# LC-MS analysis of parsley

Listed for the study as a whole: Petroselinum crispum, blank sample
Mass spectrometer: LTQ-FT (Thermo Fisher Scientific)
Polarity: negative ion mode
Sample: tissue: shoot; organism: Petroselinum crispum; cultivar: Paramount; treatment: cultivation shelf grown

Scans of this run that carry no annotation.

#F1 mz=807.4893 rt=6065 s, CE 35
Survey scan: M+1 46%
strong (>30%): 761.553 762.438
medium (5-30%): 790.604 789.644 299.753 531.308 347.381 556.395 436.368 622.041 763.592 745.160 475.365 430.073 731.761 748.556 647.957 434.511 664.025 679.559 652.387 275.085 526.258 764.457
weak (<5%): 559.668 591.060 738.679 624.485 511.132 687.439 718.521 372.944 704.650 773.694 422.313 314.068

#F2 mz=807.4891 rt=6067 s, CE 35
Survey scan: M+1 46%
strong (>30%): 762.566 761.519 789.895
medium (5-30%): 790.974 646.025 552.095 758.456 749.848 485.378 475.465 529.321 420.454 549.588 764.628 425.990 380.953 737.945 625.670 704.305 763.603 496.005 249.197 523.299 612.533 483.672 775.840 261.273
weak (<5%): 478.298 744.816 777.788 284.950 746.888 650.667 676.261 771.736 608.784

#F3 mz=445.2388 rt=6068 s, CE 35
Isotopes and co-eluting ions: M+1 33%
strong (>30%): 381.118 400.886 427.315
medium (5-30%): 409.395 370.753 429.513 399.169 145.035 385.408 388.429 403.299 355.274 426.274 407.340 417.153 390.352 411.215
weak (<5%): 339.189 391.292 387.158 192.800 178.997 199.222 288.968 383.220 318.117 247.077 299.254 408.441 415.310 404.447 430.459 344.699 382.452 402.316 333.362

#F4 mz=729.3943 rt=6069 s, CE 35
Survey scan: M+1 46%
strong (>30%): 685.506
weak (<5%): 683.609 682.625

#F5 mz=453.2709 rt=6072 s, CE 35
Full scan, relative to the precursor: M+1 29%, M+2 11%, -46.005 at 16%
strong (>30%): 407.337
weak (<5%): 435.080

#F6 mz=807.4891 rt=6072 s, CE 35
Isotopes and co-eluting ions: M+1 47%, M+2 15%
strong (>30%): 790.718 762.779 763.442 512.162 791.684 775.499 511.048 764.923 507.880 762.118 545.374 478.310 734.968 521.228
medium (5-30%): 772.299 557.532 704.610 747.029 749.954 265.216 276.187 675.529 721.491 523.720 519.711 400.794 718.928 324.923 647.623 405.257 381.298 731.041 765.574 445.162 733.251 529.221

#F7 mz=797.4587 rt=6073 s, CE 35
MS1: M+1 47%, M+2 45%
strong (>30%): 750.542 751.583
medium (5-30%): 249.272 778.683 485.116 761.291 779.536 713.396 737.682 293.360
weak (<5%): 645.077 548.892 605.279 709.879 461.771 752.818 683.204 761.910 596.508 275.294 397.329 648.212 253.078 276.834 731.947 525.294 439.811 712.705 765.484 733.342 753.663 267.069 707.362 329.316 470.724 465.172

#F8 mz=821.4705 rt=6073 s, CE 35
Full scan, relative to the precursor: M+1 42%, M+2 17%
strong (>30%): 775.276
medium (5-30%): 803.575
weak (<5%): 307.296 543.328 677.399 777.734 802.245 577.387 787.705 732.224 652.959 249.085 553.638 581.534 614.129 513.462 737.272 323.218 772.782 759.723 762.757

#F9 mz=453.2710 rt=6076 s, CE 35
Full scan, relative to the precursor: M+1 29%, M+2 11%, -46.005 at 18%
strong (>30%): 407.371
weak (<5%): 435.027

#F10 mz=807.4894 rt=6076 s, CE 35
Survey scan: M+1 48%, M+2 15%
strong (>30%): 763.345 790.780 762.638
medium (5-30%): 635.650 724.993 725.717 764.288 707.433 698.972 765.243 745.703 311.265 791.891 587.712 758.632 778.397 731.435 478.900 743.456 331.155 771.596 698.119 699.636 509.479 651.456 281.336 629.539 722.570 423.439 761.271 626.300 486.082 477.112 353.431 729.860
weak (<5%): 511.260

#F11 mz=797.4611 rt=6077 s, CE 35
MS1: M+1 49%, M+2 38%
strong (>30%): 750.619 751.592
medium (5-30%): 743.073 760.999 293.310 735.175 485.013 748.752 488.204 752.684
weak (<5%): 467.367 679.706 693.530 525.559 499.141 779.736 466.316 709.899 765.201 568.766 732.933 725.514 681.632 567.675 715.073 529.527 469.318 394.972 255.199 671.744 464.554 421.041 520.788 497.181 745.613 781.653

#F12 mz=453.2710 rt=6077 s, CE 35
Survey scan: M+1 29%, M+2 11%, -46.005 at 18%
strong (>30%): 408.355 407.349
weak (<5%): 435.331 436.142 409.459

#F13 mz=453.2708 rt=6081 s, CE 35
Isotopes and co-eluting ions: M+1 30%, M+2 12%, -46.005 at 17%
strong (>30%): 407.350
weak (<5%): 435.213

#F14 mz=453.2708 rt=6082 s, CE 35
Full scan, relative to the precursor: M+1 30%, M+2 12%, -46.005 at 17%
strong (>30%): 408.336
medium (5-30%): 407.345 435.995
weak (<5%): 435.182 409.426

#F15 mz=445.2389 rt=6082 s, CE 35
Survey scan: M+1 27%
strong (>30%): 381.150
medium (5-30%): 409.243 427.435 407.436 400.663 417.337 383.378 354.341 345.120 389.387 399.138
weak (<5%): 355.314 331.378 430.345 387.271 439.503 298.237 408.215 364.397 373.135 171.206 345.963 207.184 358.345 183.121 151.182 403.776 356.902 441.532 242.306 317.338 339.249 215.847 318.268 384.340 335.178

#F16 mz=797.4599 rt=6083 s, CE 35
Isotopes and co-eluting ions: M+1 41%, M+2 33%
strong (>30%): 751.620 750.493
medium (5-30%): 713.235 778.627 765.603 753.324
weak (<5%): 648.474 640.529 735.654 466.207 779.595 293.356 564.112 272.309 709.765 275.216 724.024 484.455 571.771 467.563 485.175 733.681 533.498 760.500 530.281 722.289 410.378 531.141 559.247 701.501 743.582 681.628 725.880 713.871 505.404 541.250

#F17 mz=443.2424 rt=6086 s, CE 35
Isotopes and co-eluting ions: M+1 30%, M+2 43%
strong (>30%): 407.253 425.424
medium (5-30%): 353.364 399.286 383.377 424.518 293.213 398.178 389.689 229.163 397.236 426.935 321.397 415.351 343.243 179.108 400.850 428.463 194.932 261.206 324.220 381.304 413.422 382.775 367.215 405.791 335.147 371.294 262.192
weak (<5%): 384.890 141.041 159.801 337.384 380.671 266.257 205.185

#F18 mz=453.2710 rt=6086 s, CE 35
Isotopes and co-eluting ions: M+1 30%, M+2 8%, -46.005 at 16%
strong (>30%): 408.363 407.431
medium (5-30%): 435.412
weak (<5%): 436.292

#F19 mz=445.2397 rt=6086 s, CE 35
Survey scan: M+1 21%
strong (>30%): 381.104
medium (5-30%): 407.378 427.387 365.282 401.724 408.699 398.846 388.367 400.979 426.471 297.215 249.127 204.999 329.850 277.303 439.342
weak (<5%): 357.270 370.977 275.293 387.226 282.290 171.075 429.304 130.985 383.350 415.750 411.401 335.369 243.043 355.357 413.765 338.994 274.144 339.691 396.892 412.380

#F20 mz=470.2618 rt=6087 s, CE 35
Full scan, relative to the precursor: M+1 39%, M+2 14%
strong (>30%): 426.340 451.311
medium (5-30%): 452.294 380.787
weak (<5%): 455.349 453.109 233.290 427.248 450.265 424.153 313.190 309.207 415.672 456.366 428.500 454.411 439.475 297.725

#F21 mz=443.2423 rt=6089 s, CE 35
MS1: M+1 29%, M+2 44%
strong (>30%): 407.451 425.243 353.395
medium (5-30%): 399.406 339.332 327.307 400.330 384.203 438.335 297.144 355.208 378.769 389.387 435.491 335.328 368.234 255.226 397.330
weak (<5%): 362.725 331.972 406.350 331.264 383.440 413.035 428.217 215.196 199.923 319.105 380.412 292.930 218.936 313.212 152.929 425.851 186.060 185.088

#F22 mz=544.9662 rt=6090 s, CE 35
strong (>30%): 481.170
medium (5-30%): 499.278 500.356 501.340 269.028 527.586 526.062 459.511
weak (<5%): 530.362 528.994 524.163 491.511 507.393 513.187 526.822 411.442 383.421 351.313 268.099 375.380 471.503 430.514 490.460 413.268 404.207 399.307

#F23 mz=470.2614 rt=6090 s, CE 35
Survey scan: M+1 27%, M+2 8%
strong (>30%): 426.311 451.345
medium (5-30%): 452.340 455.306 453.221 415.717
weak (<5%): 364.422 424.193 396.484 410.479 349.322 442.428 443.345 414.137 440.886 411.253 228.856 422.124 326.107 203.104 385.441 361.984 401.456

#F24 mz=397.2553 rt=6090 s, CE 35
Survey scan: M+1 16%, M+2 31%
strong (>30%): 325.371 343.377 379.336 353.320
medium (5-30%): 335.351 311.242 279.260 313.369 377.429 361.412 249.049 382.255 265.238 380.324 367.333 194.864 327.266 174.976
weak (<5%): 257.131 153.079 145.063 363.051 268.143 354.410 337.407 336.719 355.090 267.293 241.188 321.357 329.249 375.074 333.149 371.335

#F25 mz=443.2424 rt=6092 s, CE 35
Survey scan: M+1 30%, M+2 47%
strong (>30%): 407.253 399.198 425.268 389.411 353.312 387.139 387.988
medium (5-30%): 396.936 336.133 355.397 337.302 369.327 424.361 415.447 271.128 178.959 289.015 437.379 343.306 329.372 295.222 224.256 282.331 371.424 267.034 413.342 223.193 426.464
weak (<5%): 166.984 221.214 160.127 368.671 164.153 261.237 405.345 231.221

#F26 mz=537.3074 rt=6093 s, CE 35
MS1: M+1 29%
strong (>30%): 521.365 519.150 519.768
medium (5-30%): 492.427 501.003 418.405 284.278 282.991 533.509 299.225 493.493 200.827 451.423 516.955 440.199 522.457
weak (<5%): 252.265 477.669 515.356 509.657 402.967 371.778 329.021 447.674 353.151 185.935 473.422 465.659 280.029 479.168 405.021 535.222

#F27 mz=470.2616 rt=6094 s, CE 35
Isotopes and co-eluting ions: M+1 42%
strong (>30%): 426.241 451.303
medium (5-30%): 452.228 453.341 409.237
weak (<5%): 454.975 395.417 243.252 424.232 145.993 456.393 140.023 416.243 396.394 367.309 350.221 427.470 361.205 163.983 413.306

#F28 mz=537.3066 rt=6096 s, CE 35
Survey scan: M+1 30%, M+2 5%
strong (>30%): 521.379 519.724 475.669 518.848 493.556 255.316 501.241
medium (5-30%): 522.244 387.021 499.358 492.933 465.320 509.211 463.557 309.035 321.058 491.323 298.124 468.333 427.278 267.030 383.354 501.870 473.685 328.974
weak (<5%): 351.390 530.420 278.110 428.453 235.230 448.816 482.335 523.379 305.338

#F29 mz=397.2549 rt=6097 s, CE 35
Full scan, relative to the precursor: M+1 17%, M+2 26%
strong (>30%): 325.395 343.290 379.430 353.393
medium (5-30%): 279.290 361.203 310.676 377.307 331.090 367.428 326.219 267.163 337.111 382.290 283.162
weak (<5%): 339.215 321.358 349.085 370.378 281.210 309.079 215.189 358.965 329.126 302.329

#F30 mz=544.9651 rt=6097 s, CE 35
strong (>30%): 481.075 500.352
medium (5-30%): 501.382 499.408 498.758 269.119 527.313 526.316 497.413 465.225
weak (<5%): 483.327 491.562 529.284 503.586 466.714 490.424 215.267 489.794 528.334 538.417 460.828 255.168 449.359 341.110 515.495 419.240 516.388 514.303 413.191 485.952 361.257 405.234 346.833

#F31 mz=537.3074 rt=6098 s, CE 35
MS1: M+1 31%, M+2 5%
strong (>30%): 519.508 521.502 493.878
medium (5-30%): 283.238 501.132 277.134 475.898 518.157 272.902 254.955 459.488 351.064 499.240 284.009 367.301 399.894 491.098 479.533
weak (<5%): 415.248 522.474 461.280 507.176 211.138 297.164 418.679

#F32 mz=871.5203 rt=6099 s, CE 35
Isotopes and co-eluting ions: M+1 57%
strong (>30%): 827.647 852.449 707.495 725.467 853.511 837.548
medium (5-30%): 599.255 783.409 826.298 839.468 377.925 854.475 838.341 708.248 598.469 834.740 601.415 462.496 706.365 540.431 753.583 824.526 726.152 583.987 599.977 796.007 693.368 605.081 798.308 666.375
weak (<5%): 253.268 626.237 787.656 712.786 596.281 361.978

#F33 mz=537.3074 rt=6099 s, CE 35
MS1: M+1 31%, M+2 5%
strong (>30%): 493.388 522.551
medium (5-30%): 520.391 475.571 519.483 494.417 369.193 432.290 416.998 523.212 356.275 521.529 450.483 280.042 288.092 466.547 457.022 377.460
weak (<5%): 237.292 501.963 476.898 508.664 444.488 256.158 484.857 489.450 458.549 515.265 517.432 490.876 224.089 477.522 491.484 370.226 462.357

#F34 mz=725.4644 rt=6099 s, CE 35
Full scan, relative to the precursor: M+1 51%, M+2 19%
strong (>30%): 579.575
medium (5-30%): 431.394 681.643 707.762 311.319 680.849 413.449 706.883 285.306 663.373 679.346 561.805
weak (<5%): 688.550 689.505 664.930 412.000 527.346 324.884 584.547 693.763 708.600 442.426 642.517 387.334 639.827 651.702 356.202 355.331 668.958 625.766 646.584 597.775 612.604 407.390 647.990 439.398

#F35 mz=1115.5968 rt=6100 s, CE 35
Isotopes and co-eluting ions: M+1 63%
strong (>30%): 1053.769 1068.793 893.167
medium (5-30%): 757.494 1051.505 443.481 1071.091 685.901 787.286 1010.504 833.453 971.091 1016.488 968.716 1096.951 785.202 1083.392

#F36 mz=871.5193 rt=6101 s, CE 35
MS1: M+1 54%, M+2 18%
strong (>30%): 827.549 707.595 725.557
medium (5-30%): 852.678 853.527 599.234 505.472 573.246 854.540 851.359 783.179
weak (<5%): 673.505 758.984 683.339 807.360 811.692 678.222 527.235 346.065 559.504 841.565 497.394 601.555 694.600 357.284 749.374 540.419 479.309 834.685 307.667 838.174 619.337 541.284 802.995 825.342 422.314

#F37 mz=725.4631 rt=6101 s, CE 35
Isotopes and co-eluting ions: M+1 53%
strong (>30%): 579.546
medium (5-30%): 431.371 681.508 707.393 285.295 267.265 413.379 311.334 387.739
weak (<5%): 315.087 639.395 316.155 457.308 678.783 653.684 254.298 679.575 693.253 517.565 561.330 690.881 671.168 688.074 626.639 689.495 450.544 531.392 402.306 553.912 665.642 309.293 706.348 369.246 527.271 613.387

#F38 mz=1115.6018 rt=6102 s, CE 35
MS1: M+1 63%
strong (>30%): 832.549 993.685 1041.250 1029.910 803.422 752.965 1098.028 1083.097 747.938 1085.889 1028.170 921.807
medium (5-30%): 1097.197 684.244 879.514 849.706 515.865 1081.129

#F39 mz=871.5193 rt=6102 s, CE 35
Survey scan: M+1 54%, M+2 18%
strong (>30%): 827.537 707.636 725.483
medium (5-30%): 828.607 726.633 708.663 853.506 505.400 854.539
weak (<5%): 766.506 600.464 836.692 750.139 674.627 796.026 810.492 840.447 527.308 497.526 788.359 605.413 573.315 784.780 454.263 697.132 801.802 601.161 761.527 703.572 534.760 630.702 421.033 812.162 778.853 808.203 561.431

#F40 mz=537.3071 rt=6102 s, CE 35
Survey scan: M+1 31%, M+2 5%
strong (>30%): 493.277 522.494 520.553 475.755 523.473 427.329
medium (5-30%): 494.506 438.433 512.559 211.781 168.042 506.294 269.116 521.551 243.818 403.448 511.464 292.944
weak (<5%): 500.450 437.501 381.453 282.973 322.732 406.390 209.960 454.466 495.880
